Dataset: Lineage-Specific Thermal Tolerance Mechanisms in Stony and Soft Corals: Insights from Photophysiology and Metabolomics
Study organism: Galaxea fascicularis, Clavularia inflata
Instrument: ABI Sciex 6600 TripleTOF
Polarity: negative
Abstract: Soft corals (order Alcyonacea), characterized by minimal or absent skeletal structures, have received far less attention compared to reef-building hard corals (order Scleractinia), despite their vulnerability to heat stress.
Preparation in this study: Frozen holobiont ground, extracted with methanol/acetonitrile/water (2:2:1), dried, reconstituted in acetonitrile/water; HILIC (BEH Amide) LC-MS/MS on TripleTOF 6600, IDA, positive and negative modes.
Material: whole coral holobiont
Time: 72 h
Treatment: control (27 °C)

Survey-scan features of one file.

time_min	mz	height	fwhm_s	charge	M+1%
5.89	129.019	2.1e6	7	-	-
5.89	164.035	7.0e5	21	-	-
5.91	269.114	1.4e6	3	-	-
5.92	125.024	1.0e6	3	-	-
5.93	156.067	7.3e5	6	-	-
5.94	161.046	3.9e6	5	1	8
5.94	193.072	2.2e6	4	-	-
5.94	359.015	1.5e6	10	1	23
5.94	205.036	7.4e5	4	-	-
5.96	205.000	1.7e6	18	-	-
5.96	176.093	1.0e6	19	-	-
5.97	172.063	1.2e6	11	-	-
5.97	286.087	9.2e5	9	-	-
5.98	404.105	4.0e6	4	1	14
5.98	377.086	2.0e6	3	-	-
5.98	401.130	8.8e5	3	-	-
5.98	379.082	7.0e5	3	-	-
6.01	503.162	7.6e5	3	-	-
6.02	343.037	8.5e5	11	-	-
6.03	194.906	9.8e6	9	-	-
6.03	195.906	1.7e6	9	-	-
6.03	179.056	1.1e6	7	-	-
6.03	236.990	8.9e5	13	-	-
6.04	116.929	9.5e6	12	-	-
6.04	267.072	8.5e6	4	1	9
6.04	85.006	1.1e6	3	-	-
6.04	117.929	1.0e6	12	-	-
6.06	191.020	2.9e6	3	-	-
6.06	342.104	1.1e6	3	-	-
6.06	171.041	9.3e5	7	-	-
6.06	358.082	8.3e5	3	-	-
6.07	99.020	1.0e7	4	-	-
6.07	106.041	6.3e6	17	-	-
6.07	87.020	5.9e6	26	-	-
6.07	118.051	1.7e6	3	-	-
6.07	195.051	1.5e6	3	-	-
6.07	74.025	1.5e6	13	-	-
6.07	156.103	1.4e6	3	-	-
6.07	164.039	1.3e6	3	-	-
6.07	174.041	1.1e6	3	-	-
6.07	130.051	9.2e5	4	-	-
6.07	162.077	7.4e5	3	-	-
6.08	282.096	3.6e6	3	-	-
6.08	172.098	1.2e6	3	-	-
6.12	199.022	7.7e5	3	-	-
6.13	162.960	8.6e5	4	-	-
6.13	381.009	7.5e5	9	-	-
6.14	286.974	7.2e6	9	-	-
6.14	270.942	1.3e6	9	-	-
6.14	392.938	1.1e6	9	-	-
6.15	516.952	5.5e6	8	-	-
6.15	474.941	1.2e6	9	-	-
6.15	717.005	1.1e6	8	-	-
6.15	552.999	9.4e5	12	-	-
6.15	369.980	8.7e5	9	-	-
6.15	182.013	8.5e5	8	-	-
6.15	311.969	7.7e5	9	-	-
6.16	638.948	4.8e6	7	-	-
6.16	810.883	4.1e6	6	1	25
6.16	560.978	2.6e6	6	1	25
6.16	642.981	2.3e6	6	-	-
6.16	675.898	2.3e6	7	-	-
6.16	746.422	2.1e6	5	2	76
6.16	108.007	1.7e6	8	-	-
6.16	354.016	1.6e6	7	-	-
6.16	451.983	1.4e6	8	-	-
6.16	781.863	1.3e6	6	-	-
6.16	770.976	1.2e6	4	-	-
6.16	901.405	1.2e6	5	-	-
6.16	842.861	1.1e6	7	2	51
6.16	834.845	1.0e6	8	-	-
6.16	611.437	9.9e5	5	-	-
6.16	330.989	9.6e5	7	-	-
6.16	600.969	8.8e5	7	-	-
6.16	1046.773	8.1e5	7	-	-
6.16	634.897	7.6e5	7	-	-
6.16	905.367	7.4e5	3	-	-
6.17	598.955	1.1e7	7	1	14
6.17	786.922	9.5e6	6	1	24
6.17	720.951	6.7e6	6	-	-
6.17	794.938	6.3e6	4	-	-
6.17	709.979	5.6e6	4	-	-
6.17	700.955	5.5e6	5	-	-
6.17	856.944	5.2e6	4	-	-
6.17	974.889	5.0e6	5	1	32
6.17	880.906	3.9e6	4	-	-
6.17	724.916	3.7e6	5	-	-
6.17	900.904	3.0e6	4	-	-
6.17	763.462	3.0e6	3	2	96
6.17	826.915	2.7e6	7	-	-
6.17	904.867	2.7e6	5	-	-
6.17	716.900	2.7e6	6	-	-
6.17	912.884	2.5e6	5	-	-
6.17	1121.855	2.5e6	3	-	-
6.17	791.982	2.5e6	5	-	-
6.17	1015.890	2.4e6	4	-	-
6.17	871.881	2.4e6	5	2	54
6.17	455.013	2.1e6	6	-	-
6.17	1138.896	2.0e6	5	-	-
6.17	693.440	2.0e6	4	2	52
6.17	179.056	2.0e6	4	-	-
6.17	938.948	1.9e6	4	-	-
6.17	744.912	1.9e6	7	-	-
6.17	370.011	1.8e6	6	-	-
6.17	681.460	1.8e6	5	-	-
6.17	577.949	1.7e6	6	-	-
6.17	660.454	1.7e6	5	-	-
6.17	804.464	1.7e6	5	2	50
6.17	1035.886	1.7e6	3	-	-
6.17	447.035	1.7e6	11	-	-
6.17	881.408	1.7e6	4	-	-
6.17	557.952	1.7e6	5	-	-
6.17	1145.816	1.6e6	5	-	-
6.17	1092.834	1.6e6	6	-	-
6.17	924.864	1.6e6	6	-	-
6.17	669.480	1.6e6	5	-	-
6.17	1022.812	1.6e6	6	-	-
6.17	795.441	1.6e6	3	-	-
6.17	537.017	1.5e6	5	-	-
6.17	951.429	1.5e6	7	2	100
6.17	822.864	1.4e6	6	-	-
6.17	982.905	1.4e6	6	-	-
6.17	758.404	1.4e6	5	-	-
6.17	619.020	1.3e6	4	-	-
6.17	748.877	1.2e6	7	-	-
6.17	288.008	1.2e6	6	-	-
6.17	662.909	1.2e6	8	-	-
6.17	725.419	1.1e6	5	-	-
6.17	832.983	1.1e6	5	-	-
6.17	557.978	1.1e6	5	-	-
6.17	954.387	1.0e6	4	-	-
6.17	864.366	1.0e6	5	-	-
6.17	374.005	9.7e5	5	-	-
6.17	934.389	9.5e5	7	2	135
6.17	948.824	8.4e5	7	-	-
6.17	206.005	8.3e5	7	-	-
6.17	811.385	8.2e5	6	2	123
6.17	966.368	7.9e5	5	-	-
6.17	77.444	7.8e5	3	-	-
6.17	393.972	7.6e5	7	-	-
6.17	1081.354	7.4e5	5	-	-
6.17	717.401	7.3e5	5	-	-
6.17	623.987	7.2e5	5	-	-
6.17	185.018	7.1e5	7	-	-
6.17	100.986	7.0e5	15	-	-
6.17	541.984	7.0e5	7	-	-
6.18	844.964	1.4e7	5	1	21
6.18	778.992	1.3e7	5	1	22
6.18	263.013	1.3e7	8	1	7
6.18	591.025	1.1e7	5	1	14
6.18	127.001	9.6e6	7	-	-
6.18	926.966	9.5e6	5	1	26
6.18	868.925	9.5e6	5	1	21
6.18	721.958	8.5e6	4	1	12
6.18	950.928	8.4e6	5	1	17
6.18	903.006	8.3e6	5	1	22
6.18	802.953	7.9e6	5	1	64
6.18	639.956	7.8e6	5	1	13
6.18	860.995	7.4e6	5	1	18
6.18	692.939	7.3e6	5	1	15
6.18	884.956	7.1e6	5	1	37
6.18	733.940	6.9e6	5	1	17
6.18	741.956	6.8e6	4	-	-
6.18	668.977	6.6e6	4	-	-
6.18	774.942	6.5e6	4	2	52
6.18	1008.969	6.2e6	5	1	24
6.18	815.943	6.1e6	4	1	29
6.18	753.936	6.0e6	4	1	10
6.18	627.976	5.9e6	4	1	11
6.18	827.922	5.6e6	5	1	25
6.18	1032.931	5.5e6	5	1	32
6.18	966.959	5.2e6	5	1	34
6.18	659.953	5.0e6	5	-	-
6.18	647.973	4.9e6	5	-	-
6.18	127.997	4.9e6	7	-	-
6.18	806.918	4.8e6	5	1	15
6.18	765.917	4.6e6	4	-	-
6.18	688.974	4.3e6	4	-	-
6.18	933.887	4.3e6	5	1	30
6.18	798.903	4.3e6	5	1	35
6.18	606.970	4.1e6	4	-	-
6.18	839.904	4.1e6	5	1	24
6.18	835.939	3.9e6	4	2	53
6.18	373.010	3.9e6	6	-	-
6.18	715.039	3.8e6	4	-	-
6.18	586.974	3.8e6	5	-	-
6.18	909.925	3.8e6	4	1	28
6.18	618.951	3.8e6	6	-	-
6.18	818.900	3.7e6	5	-	-
6.18	985.008	3.6e6	5	-	-
6.18	1056.892	3.6e6	5	1	26
6.18	291.007	3.5e6	6	-	-
6.18	921.907	3.5e6	4	-	-
6.18	908.917	3.5e6	6	-	-
6.18	888.922	3.4e6	4	-	-
6.18	757.901	3.4e6	6	-	-
6.18	998.851	3.3e6	5	1	19
6.18	1090.973	3.2e6	5	-	-
6.18	990.920	3.2e6	6	1	65
6.18	1114.934	3.1e6	5	-	-
6.18	782.957	3.1e6	4	-	-
6.18	734.441	3.0e6	4	-	-
6.18	729.976	2.7e6	4	-	-
6.18	777.897	2.7e6	6	-	-
6.18	828.426	2.7e6	4	2	52
6.18	1048.961	2.7e6	5	-	-
6.18	396.972	2.7e6	7	-	-
6.18	1080.853	2.6e6	5	-	-
6.18	754.439	2.6e6	5	-	-
6.18	945.868	2.6e6	5	-	-
6.18	769.882	2.6e6	5	-	-
6.18	941.904	2.5e6	4	-	-
6.18	736.896	2.5e6	5	-	-
6.18	962.909	2.4e6	5	2	68
6.18	830.879	2.3e6	6	-	-
6.18	816.445	2.3e6	4	2	76
6.18	953.884	2.3e6	4	-	-
6.18	823.961	2.3e6	4	-	-
6.18	929.923	2.3e6	4	-	-
6.18	787.423	2.2e6	4	2	105
6.18	942.998	2.2e6	5	-	-
6.18	897.945	2.2e6	4	2	55
6.18	640.458	2.1e6	5	2	48
6.18	724.983	2.1e6	4	-	-
6.18	1027.871	2.1e6	4	-	-
6.18	857.447	2.0e6	4	-	-
6.18	1003.911	2.0e6	4	-	-
6.18	705.421	1.9e6	4	2	90
6.18	1039.853	1.9e6	5	-	-
6.18	869.427	1.9e6	4	2	105
6.18	710.480	1.9e6	5	-	-
6.18	122.022	1.9e6	10	-	-
6.18	545.973	1.8e6	4	-	-
6.18	73.000	1.8e6	4	-	-
6.18	1006.866	1.8e6	5	-	-
6.18	965.866	1.8e6	5	-	-
6.18	1047.868	1.8e6	3	-	-
6.18	840.405	1.7e6	4	2	57
6.18	893.388	1.7e6	5	2	72
6.18	994.887	1.7e6	5	-	-
6.18	789.878	1.7e6	6	-	-
6.18	565.969	1.7e6	4	-	-
6.18	713.438	1.7e6	5	-	-
6.18	910.427	1.6e6	5	2	64
6.18	689.476	1.6e6	5	-	-
6.18	742.458	1.6e6	5	-	-
6.18	845.465	1.6e6	4	-	-
6.18	673.028	1.6e6	5	-	-
6.18	452.014	1.6e6	5	-	-
6.18	1109.874	1.5e6	5	-	-
6.18	970.925	1.5e6	4	-	-
6.18	1044.912	1.5e6	7	-	-
6.18	848.423	1.4e6	4	-	-
6.18	648.474	1.4e6	5	-	-
6.18	314.969	1.4e6	7	-	-
6.18	628.478	1.4e6	5	2	47
6.18	1088.866	1.3e6	5	-	-
6.18	975.393	1.3e6	4	2	123
6.18	1063.813	1.3e6	6	-	-
6.18	607.472	1.3e6	5	-	-
6.18	1051.832	1.3e6	6	-	-
6.18	751.483	1.2e6	5	-	-
6.18	932.879	1.2e6	7	-	-
6.18	331.000	1.2e6	7	-	-
6.18	889.424	1.1e6	4	-	-
6.18	913.387	1.1e6	4	-	-
6.18	1076.889	1.1e6	4	-	-
6.18	1129.872	1.1e6	3	-	-
6.18	852.387	1.1e6	6	2	63
6.18	977.846	1.1e6	7	-	-
6.18	1162.857	1.1e6	5	-	-
6.18	783.459	1.1e6	4	-	-
6.18	587.476	1.0e6	5	-	-
6.18	1130.965	1.0e6	5	-	-
6.18	969.831	9.7e5	7	-	-
6.18	1128.776	9.3e5	6	-	-
6.18	82.112	9.3e5	5	-	-
6.18	534.015	8.8e5	5	-	-
6.18	1150.874	8.6e5	3	-	-
6.18	1018.846	8.6e5	5	-	-
6.18	1133.837	8.3e5	6	-	-
6.18	518.022	8.1e5	3	-	-
6.18	928.828	7.7e5	8	-	-
6.18	1100.849	6.8e5	7	-	-
6.18	737.399	6.8e5	5	-	-
6.19	450.980	1.3e7	8	-	-
6.19	704.919	7.3e6	6	1	24
6.19	745.920	6.0e6	5	1	27
6.19	651.937	5.4e6	5	1	17
6.19	712.935	5.1e6	5	-	-
6.19	892.886	4.6e6	5	1	27
6.19	847.921	3.8e6	4	-	-
6.19	750.980	3.7e6	4	-	-
6.19	671.934	3.5e6	5	2	48
6.19	622.916	3.4e6	7	-	-
6.19	610.936	3.0e6	6	-	-
6.19	851.885	2.9e6	5	1	24
6.19	683.914	2.8e6	6	-	-
6.19	1072.923	2.8e6	5	1	46
6.19	859.902	2.8e6	5	2	53
6.19	630.932	2.5e6	5	-	-
6.19	916.848	2.4e6	7	-	-
6.19	863.866	2.2e6	6	-	-
6.19	722.461	2.2e6	5	2	47
6.19	986.869	2.1e6	5	2	62
6.19	807.422	2.1e6	5	-	-
6.19	695.894	2.0e6	6	-	-
6.19	876.941	1.9e6	6	2	67
6.19	766.420	1.9e6	5	-	-
6.19	478.975	1.9e6	6	-	-
6.19	957.848	1.8e6	5	-	-
6.19	652.439	1.7e6	5	2	54
6.19	1014.882	1.7e6	5	-	-
6.19	1068.875	1.7e6	5	-	-
6.19	701.456	1.6e6	6	-	-
6.19	1096.886	1.5e6	5	1	97
6.19	819.402	1.4e6	4	-	-
6.19	1104.815	1.4e6	6	-	-
6.19	1059.849	1.3e6	5	-	-
6.19	94.981	1.3e6	3	-	-
6.19	922.409	1.3e6	7	-	-
6.19	436.019	1.3e6	7	-	-
6.19	917.943	1.2e6	6	-	-
6.19	1154.926	1.2e6	3	-	-
6.19	806.987	1.2e6	4	-	-
6.19	209.004	1.1e6	7	-	-
6.19	569.934	1.1e6	9	-	-
6.19	801.859	1.1e6	7	-	-
6.19	272.013	1.1e6	7	-	-
6.19	946.370	1.1e6	5	-	-
6.19	942.406	1.1e6	5	-	-
6.19	940.809	1.1e6	7	-	-
6.19	654.893	1.0e6	7	-	-
6.19	589.931	1.0e6	6	-	-
6.19	799.404	9.7e5	5	2	154
6.19	1010.831	9.5e5	7	-	-
6.19	992.433	9.5e5	5	-	-
6.19	770.384	9.0e5	5	-	-
6.19	619.453	8.7e5	4	-	-
6.19	1083.809	8.6e5	7	-	-
6.19	167.007	7.6e5	7	-	-
6.19	799.008	7.2e5	8	-	-
6.20	663.917	2.9e6	7	1	24
6.20	728.881	2.0e6	7	-	-
6.20	642.913	1.6e6	6	-	-
6.20	875.845	1.5e6	7	-	-
6.20	599.457	1.5e6	5	2	105
6.20	883.862	1.4e6	7	2	91
6.20	936.845	1.2e6	5	-	-
6.20	664.420	9.3e5	5	2	76
6.20	981.809	8.9e5	7	-	-
6.20	581.914	8.7e5	7	-	-
6.20	850.875	7.9e5	5	-	-
6.22	368.977	1.0e7	8	-	-
6.22	434.949	4.9e6	9	-	-
6.22	556.944	2.3e6	8	-	-
6.23	79.030	6.3e6	162	-	-
6.23	204.971	4.8e6	10	-	-
6.23	352.945	3.0e6	9	-	-
6.23	540.913	9.5e5	8	-	-
6.23	80.012	7.2e5	5	-	-
6.24	116.025	3.2e6	34	-	-
6.24	90.010	2.3e6	60	-	-
6.24	162.960	1.3e6	3	-	-
6.25	91.030	7.6e6	42	-	-
6.25	367.112	1.5e6	3	-	-
6.25	299.006	1.1e6	50	-	-
6.25	301.141	8.2e5	3	-	-
6.26	82.030	3.0e6	55	-	-
6.26	236.114	2.9e6	3	-	-
6.26	310.151	1.3e6	3	-	-
6.28	115.040	9.0e5	8	-	-
6.30	126.971	3.3e6	116	1	5
6.32	242.080	3.9e6	3	-	-
6.32	104.035	1.8e6	16	-	-
6.32	316.117	1.3e6	3	-	-
6.33	117.021	1.3e6	131	-	-
6.33	103.004	1.0e6	15	-	-
6.35	168.028	4.4e6	4	-	-
6.35	172.063	7.0e5	113	-	-
6.36	267.072	6.7e6	3	1	10
6.36	128.035	3.1e6	5	-	-
6.36	102.056	2.4e6	5	-	-
6.36	250.031	2.4e6	5	-	-
6.36	332.034	1.0e6	5	-	-
6.36	414.037	8.5e5	5	-	-
6.37	99.020	9.0e6	8	-	-
6.39	82.041	4.4e6	7	-	-
6.39	280.104	9.2e5	3	-	-
6.40	87.009	3.0e6	8	-	-
6.43	144.067	9.6e5	19	-	-
6.43	367.105	6.8e5	4	-	-
6.44	106.041	6.2e6	38	-	-
6.44	129.019	1.1e6	18	-	-
6.44	193.035	9.4e5	22	-	-
6.44	195.051	8.3e5	20	-	-
6.45	99.009	1.1e6	9	-	-
6.45	101.024	8.9e5	31	-	-
6.46	145.062	1.6e6	19	-	-
6.47	161.046	8.8e6	6	1	7
